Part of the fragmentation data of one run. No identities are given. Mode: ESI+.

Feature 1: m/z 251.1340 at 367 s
mz;rel_int
142.078;0.09
157.103;0.17
171.116;0.12
173.131;0.13
181.101;0.08
183.117;0.13
190.999;0.20
192.981;1.00
193.982;0.25
194.960;0.14
194.977;0.15
195.116;0.43
197.131;0.13
201.046;0.09
209.012;0.26
209.031;0.17
209.133;0.28
210.016;0.18
210.991;0.49
236.156;0.08
237.163;0.54
238.165;0.11

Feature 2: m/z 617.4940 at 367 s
mz;rel_int
81.069;0.42
162.140;0.27
259.242;0.44
261.226;0.34
276.266;0.44
294.280;0.26
318.186;0.31
335.249;0.24
336.193;0.40
337.274;0.36
339.288;1.00
460.944;0.29
476.856;0.23
490.362;0.24
505.006;0.31
530.491;0.35
548.499;0.55
575.399;0.50
575.524;0.66
576.405;0.59
599.496;0.50
605.957;0.30

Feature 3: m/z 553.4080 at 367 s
mz;rel_int
89.061;0.13
105.070;0.29
118.078;0.13
131.047;0.36
133.062;0.24
145.065;0.61
146.058;0.11
146.073;0.17
147.080;0.12
155.089;0.14
157.057;0.24
183.080;0.15
278.167;0.19
278.274;0.17
279.174;1.00
280.181;0.17
459.366;0.11
535.341;0.25
535.411;0.79
536.350;0.30
536.396;0.13
536.417;0.23

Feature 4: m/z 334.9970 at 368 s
mz;rel_int
96.082;0.20
135.087;0.17
147.095;0.14
180.876;0.14
182.997;0.15
215.134;0.18
219.110;0.14
237.164;0.13
242.263;0.15
245.069;0.19
251.178;0.69
252.860;0.14
254.039;0.13
254.156;0.14
275.068;0.17
277.064;0.20
277.166;0.15
281.047;1.00
294.275;0.73
295.282;0.17
318.088;0.21
320.277;0.18

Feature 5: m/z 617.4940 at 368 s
mz;rel_int
81.070;0.65
107.084;0.53
133.091;0.72
199.107;0.38
261.222;0.73
263.237;0.49
335.250;0.58
340.299;0.69
361.234;0.48
477.006;0.44
544.485;0.38
556.461;0.42
557.469;0.38
557.997;0.71
575.418;0.47
575.525;0.37
575.550;0.48
576.424;0.64
577.420;1.00
590.418;0.44
596.467;0.55
599.502;0.99

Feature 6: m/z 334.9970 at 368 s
mz;rel_int
81.067;0.23
143.009;0.33
145.065;0.15
146.104;0.19
178.873;0.16
181.094;0.16
185.020;0.16
185.092;0.16
213.928;0.19
215.890;0.19
251.182;1.00
252.184;0.31
264.178;0.22
265.195;0.46
266.999;0.17
274.139;0.17
277.158;0.17
290.084;0.16
293.223;0.25
294.276;0.18
294.289;0.29
320.297;0.33

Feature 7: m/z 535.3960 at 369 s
mz;rel_int
131.049;0.46
145.063;0.21
157.065;0.17
158.069;0.09
171.081;0.16
181.102;0.08
183.081;0.21
197.098;0.10
205.099;0.07
223.110;0.30
224.110;0.10
237.129;0.08
251.143;0.22
277.266;0.07
279.173;1.00
280.177;0.21
281.054;0.35
318.788;0.09
341.012;0.07
413.799;0.09
415.044;0.07
520.325;0.11

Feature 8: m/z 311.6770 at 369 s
mz;rel_int
158.152;0.11
241.193;0.05
255.256;0.04
269.987;0.04
270.278;1.00
270.972;0.11
271.282;0.25

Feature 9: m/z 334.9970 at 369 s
mz;rel_int
67.053;0.09
115.966;0.13
148.083;0.08
199.147;0.10
209.132;0.20
232.115;0.12
235.147;0.15
237.159;0.11
251.180;1.00
252.187;0.10
252.856;0.07
253.197;0.08
264.051;0.08
264.173;0.07
265.170;0.10
265.195;0.54
266.245;0.10
279.207;0.11
293.100;0.07
293.222;0.09
295.066;0.08
297.189;0.07

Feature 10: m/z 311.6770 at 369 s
mz;rel_int
149.140;0.04
157.104;0.07
158.153;0.04
171.116;0.04
175.152;0.06
185.131;0.09
199.150;0.05
209.022;0.06
213.166;0.08
227.179;0.09
229.194;0.05
241.189;0.13
241.203;0.05
255.210;0.11
266.997;0.04
268.977;0.13
269.987;0.06
270.279;1.00
271.284;0.22
272.255;0.04
273.316;0.04

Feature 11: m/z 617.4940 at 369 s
mz;rel_int
133.102;0.44
169.095;0.38
176.091;0.34
229.195;0.38
245.230;0.31
261.222;0.60
279.225;0.60
318.187;0.57
335.252;0.42
339.271;0.47
341.294;0.42
366.210;0.31
377.321;0.49
526.434;0.33
575.400;0.89
575.430;0.39
576.403;1.00
576.552;0.69
576.726;0.52
577.460;0.37
586.312;0.36
590.399;0.44

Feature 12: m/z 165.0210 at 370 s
mz;rel_int
124.958;0.20
127.055;0.68
152.063;0.81
153.070;1.00
154.079;0.23

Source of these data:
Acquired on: Xevo TQ MS
Run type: blank
Title: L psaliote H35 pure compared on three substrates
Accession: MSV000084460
